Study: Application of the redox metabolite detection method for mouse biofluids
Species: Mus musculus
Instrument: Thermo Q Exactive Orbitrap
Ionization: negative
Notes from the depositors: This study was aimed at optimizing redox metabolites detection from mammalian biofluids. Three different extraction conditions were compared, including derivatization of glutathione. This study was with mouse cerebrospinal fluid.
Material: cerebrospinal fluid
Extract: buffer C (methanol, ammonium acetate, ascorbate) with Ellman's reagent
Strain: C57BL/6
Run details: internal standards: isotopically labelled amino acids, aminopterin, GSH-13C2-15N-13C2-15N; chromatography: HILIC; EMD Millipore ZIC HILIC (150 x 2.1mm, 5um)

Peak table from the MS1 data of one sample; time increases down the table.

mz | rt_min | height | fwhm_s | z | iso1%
306.985 | 10.27 | 7.0e5 | 4 | 1 | 7
163.025 | 10.27 | 6.5e5 | 15 | 1 | 4
257.981 | 10.27 | 6.5e5 | 4 | - | -
207.015 | 10.27 | 4.7e5 | 18 | 1 | 10
75.009 | 10.27 | 4.3e5 | 22 | - | -
407.028 | 10.27 | 2.4e5 | 14 | 1 | 17
259.984 | 10.27 | 1.5e5 | 3 | - | -
425.038 | 10.27 | 1.3e5 | 16 | 1 | 17
213.002 | 10.27 | 1.2e5 | 55 | - | -
155.000 | 10.27 | 1.2e5 | 22 | - | -
304.989 | 10.27 | 1.1e5 | 34 | - | -
406.032 | 10.27 | 9.3e4 | 22 | - | -
144.111 | 10.27 | 8.3e4 | 146 | - | -
426.938 | 10.27 | 7.8e4 | 8 | - | -
129.015 | 10.27 | 6.4e4 | 13 | - | -
586.993 | 10.27 | 5.7e4 | 7 | 1 | 27
421.024 | 10.27 | 5.0e4 | 15 | - | -
259.977 | 10.27 | 4.5e4 | 7 | - | -
260.992 | 10.27 | 4.5e4 | 3 | - | -
393.004 | 10.27 | 4.4e4 | 8 | - | -
376.041 | 10.27 | 4.0e4 | 9 | - | -
364.991 | 10.27 | 4.0e4 | 3 | - | -
350.976 | 10.27 | 3.8e4 | 5 | - | -
503.982 | 10.27 | 3.5e4 | 4 | - | -
393.049 | 10.31 | 1.1e5 | 8 | - | -
374.042 | 10.31 | 6.5e4 | 7 | - | -
366.990 | 10.31 | 6.3e4 | 34 | - | -
134.047 | 10.31 | 5.2e4 | 38 | - | -
233.007 | 10.31 | 5.0e4 | 26 | - | -
105.019 | 10.35 | 6.1e5 | 22 | - | -
96.977 | 10.35 | 8.8e4 | 15 | - | -
390.982 | 10.35 | 6.8e4 | 43 | - | -
306.985 | 10.38 | 2.7e5 | 4 | - | -
177.004 | 10.38 | 7.7e4 | 31 | - | -
295.885 | 10.38 | 5.4e4 | 6 | - | -
377.017 | 10.38 | 4.7e4 | 7 | - | -
372.971 | 10.38 | 4.5e4 | 11 | - | -
141.092 | 10.42 | 4.8e4 | 106 | - | -
105.019 | 10.46 | 6.8e5 | 7 | - | -
275.125 | 10.46 | 1.1e5 | 11 | 1 | 16
192.973 | 10.46 | 8.8e4 | 18 | - | -
247.031 | 10.46 | 7.5e4 | 14 | - | -
252.994 | 10.48 | 3.9e4 | 19 | - | -
115.076 | 10.49 | 3.9e5 | 13 | - | -
76.970 | 10.49 | 2.6e5 | 92 | - | -
366.068 | 10.49 | 1.5e5 | 22 | 1 | 14
98.025 | 10.49 | 7.8e4 | 473 | - | -
306.985 | 10.51 | 3.0e5 | 4 | 1 | 14
257.981 | 10.51 | 1.3e5 | 4 | - | -
380.048 | 10.51 | 6.3e4 | 11 | 1 | 16
426.938 | 10.51 | 5.3e4 | 5 | - | -
259.984 | 10.51 | 4.8e4 | 3 | - | -
570.999 | 10.51 | 3.9e4 | 6 | - | -
182.010 | 10.53 | 3.1e5 | 20 | - | -
294.083 | 10.53 | 2.2e5 | 23 | 1 | 16
222.915 | 10.53 | 4.5e4 | 14 | - | -
155.071 | 10.53 | 3.8e4 | 59 | - | -
190.072 | 10.53 | 3.7e4 | 22 | - | -
140.012 | 10.57 | 1.1e5 | 15 | - | -
74.994 | 10.57 | 3.7e4 | 26 | - | -
251.052 | 10.57 | 3.7e4 | 31 | - | -
133.014 | 10.60 | 5.2e5 | 15 | 1 | 4
243.062 | 10.60 | 5.8e4 | 13 | - | -
193.035 | 10.60 | 5.0e4 | 24 | - | -
201.004 | 10.60 | 4.6e4 | 15 | - | -
367.041 | 10.60 | 4.0e4 | 14 | - | -
273.073 | 10.64 | 2.5e5 | 15 | - | -
100.040 | 10.64 | 1.5e5 | 124 | - | -
345.058 | 10.64 | 1.1e5 | 14 | - | -
158.944 | 10.64 | 6.3e4 | 20 | - | -
197.994 | 10.64 | 4.7e4 | 50 | - | -
93.019 | 10.64 | 4.6e4 | 20 | - | -
192.920 | 10.64 | 3.8e4 | 15 | - | -
216.929 | 10.68 | 1.1e5 | 18 | - | -
174.947 | 10.68 | 7.5e4 | 20 | - | -
118.952 | 10.68 | 6.9e4 | 22 | - | -
194.947 | 10.68 | 5.0e4 | 15 | - | -
136.962 | 10.68 | 4.9e4 | 35 | - | -
224.916 | 10.68 | 4.6e4 | 13 | - | -
174.013 | 10.68 | 3.9e4 | 39 | - | -
198.918 | 10.68 | 3.8e4 | 15 | - | -
242.054 | 10.70 | 3.7e4 | 16 | - | -
115.076 | 10.71 | 3.3e5 | 9 | 1 | 10
333.059 | 10.71 | 5.7e4 | 9 | - | -
152.927 | 10.71 | 5.2e4 | 20 | - | -
176.936 | 10.71 | 5.0e4 | 18 | - | -
261.948 | 10.75 | 5.5e5 | 16 | 1 | 7
173.009 | 10.75 | 4.7e5 | 48 | - | -
136.033 | 10.75 | 3.2e5 | 9 | - | -
306.985 | 10.75 | 3.0e5 | 3 | 1 | 15
579.963 | 10.75 | 2.7e5 | 30 | - | -
365.037 | 10.75 | 1.2e5 | 25 | 1 | 15
257.982 | 10.75 | 1.2e5 | 4 | - | -
168.030 | 10.75 | 7.3e4 | 24 | - | -
426.938 | 10.75 | 7.0e4 | 4 | - | -
549.969 | 10.75 | 4.5e4 | 32 | 1 | 33
259.985 | 10.75 | 4.2e4 | 4 | - | -
294.984 | 10.75 | 4.1e4 | 8 | - | -
390.037 | 10.75 | 3.9e4 | 8 | - | -
381.970 | 10.75 | 3.7e4 | 9 | - | -
111.009 | 10.79 | 6.0e5 | 42 | - | -
78.959 | 10.79 | 1.9e5 | 33 | - | -
135.024 | 10.79 | 5.8e4 | 9 | - | -
87.009 | 10.82 | 2.6e5 | 55 | - | -
326.974 | 10.82 | 1.3e5 | 20 | - | -
289.983 | 10.82 | 6.4e4 | 23 | - | -
299.015 | 10.82 | 4.6e4 | 12 | - | -
328.937 | 10.82 | 3.9e4 | 13 | - | -
288.976 | 10.84 | 1.3e5 | 26 | 2 | 22
228.997 | 10.86 | 4.3e5 | 25 | - | -
115.076 | 10.86 | 3.8e5 | 18 | - | -
157.012 | 10.86 | 2.4e5 | 26 | - | -
76.970 | 10.86 | 2.4e5 | 77 | - | -
379.966 | 10.86 | 8.0e4 | 25 | 1 | 15
480.983 | 10.86 | 7.1e4 | 15 | - | -
72.993 | 10.86 | 4.6e4 | 50 | - | -
201.038 | 10.86 | 4.3e4 | 18 | - | -
187.098 | 10.86 | 4.2e4 | 96 | - | -
326.961 | 10.86 | 4.2e4 | 14 | - | -
335.976 | 10.86 | 4.1e4 | 21 | - | -
474.965 | 10.86 | 4.1e4 | 13 | - | -
422.026 | 10.88 | 4.8e5 | 11 | - | -
407.028 | 10.88 | 2.1e5 | 15 | 1 | 15
306.985 | 10.88 | 2.1e5 | 4 | - | -
391.033 | 10.88 | 1.9e5 | 4 | 1 | 14
348.956 | 10.88 | 1.1e5 | 24 | - | -
393.012 | 10.88 | 8.0e4 | 14 | - | -
425.039 | 10.88 | 7.9e4 | 14 | - | -
257.981 | 10.88 | 5.5e4 | 4 | - | -
390.037 | 10.88 | 4.8e4 | 4 | - | -
426.937 | 10.88 | 4.7e4 | 4 | - | -
406.032 | 10.88 | 4.7e4 | 7 | - | -
602.988 | 10.88 | 3.7e4 | 4 | - | -
437.019 | 10.89 | 2.4e5 | 12 | - | -
459.001 | 10.89 | 1.4e5 | 14 | 1 | 16
580.955 | 10.89 | 1.4e5 | 28 | - | -
161.046 | 10.89 | 9.1e4 | 26 | - | -
310.988 | 10.89 | 7.5e4 | 18 | - | -
206.989 | 10.93 | 7.7e4 | 35 | - | -
197.977 | 10.93 | 5.3e4 | 69 | - | -
363.068 | 10.93 | 5.2e4 | 22 | - | -
272.990 | 10.93 | 4.7e4 | 13 | - | -
244.961 | 10.93 | 3.8e4 | 17 | - | -
239.004 | 10.93 | 3.8e4 | 15 | - | -
101.024 | 10.97 | 3.2e5 | 59 | - | -
365.084 | 10.97 | 2.8e5 | 19 | 1 | 11
576.031 | 10.97 | 5.3e4 | 12 | 1 | 27
306.985 | 10.99 | 3.5e5 | 3 | - | -
391.033 | 10.99 | 1.7e5 | 4 | - | -
257.981 | 10.99 | 1.6e5 | 3 | - | -
426.937 | 10.99 | 6.8e4 | 7 | - | -
412.007 | 10.99 | 4.4e4 | 22 | - | -
368.009 | 11.00 | 6.7e5 | 15 | 1 | 14
546.987 | 11.00 | 2.5e5 | 25 | 1 | 25
372.004 | 11.00 | 2.0e5 | 22 | 1 | 15
261.966 | 11.00 | 1.3e5 | 21 | - | -
330.047 | 11.00 | 4.8e4 | 18 | - | -
581.959 | 11.00 | 4.7e4 | 18 | - | -
159.030 | 11.00 | 4.6e4 | 26 | - | -
244.986 | 11.00 | 3.7e4 | 4 | - | -
284.954 | 11.04 | 4.3e4 | 25 | - | -
127.004 | 11.08 | 1.4e5 | 166 | - | -
142.999 | 11.08 | 1.3e5 | 31 | - | -
306.985 | 11.11 | 6.1e5 | 4 | 1 | 11
257.982 | 11.11 | 2.5e5 | 5 | - | -
367.052 | 11.11 | 2.3e5 | 4 | 1 | 14
426.938 | 11.11 | 1.4e5 | 4 | - | -
391.033 | 11.11 | 1.4e5 | 3 | - | -
260.993 | 11.11 | 5.7e4 | 5 | - | -
278.999 | 11.11 | 4.7e4 | 4 | - | -
348.058 | 11.11 | 3.6e4 | 16 | - | -
220.046 | 11.15 | 7.3e4 | 18 | - | -
110.025 | 11.19 | 2.1e5 | 243 | - | -
383.017 | 11.19 | 3.6e4 | 18 | - | -
192.920 | 11.19 | 3.6e4 | 31 | - | -
306.985 | 11.22 | 6.1e5 | 4 | 1 | 12
257.982 | 11.22 | 2.9e5 | 4 | - | -
259.985 | 11.22 | 1.1e5 | 4 | - | -
382.965 | 11.22 | 1.1e5 | 46 | - | -
426.937 | 11.22 | 1.0e5 | 4 | - | -
517.997 | 11.22 | 7.4e4 | 21 | - | -
338.073 | 11.22 | 7.0e4 | 22 | - | -
134.046 | 11.22 | 4.7e4 | 15 | - | -
364.992 | 11.22 | 4.7e4 | 4 | - | -
206.031 | 11.22 | 4.6e4 | 22 | - | -
278.052 | 11.22 | 4.2e4 | 14 | - | -
118.999 | 11.30 | 5.2e5 | 18 | 1 | 5
156.943 | 11.30 | 1.2e5 | 42 | - | -
149.009 | 11.30 | 7.4e4 | 26 | - | -
188.939 | 11.30 | 6.1e4 | 35 | - | -
154.947 | 11.30 | 5.7e4 | 39 | - | -
259.984 | 11.32 | 4.8e5 | 3 | - | -
260.993 | 11.32 | 2.4e5 | 4 | - | -
350.975 | 11.32 | 1.4e5 | 4 | - | -
321.985 | 11.32 | 1.4e5 | 7 | - | -
570.998 | 11.32 | 1.1e5 | 3 | - | -
364.991 | 11.32 | 7.0e4 | 4 | - | -
416.947 | 11.32 | 6.3e4 | 5 | - | -
391.034 | 11.32 | 5.1e4 | 3 | - | -
259.022 | 11.32 | 4.4e4 | 13 | - | -
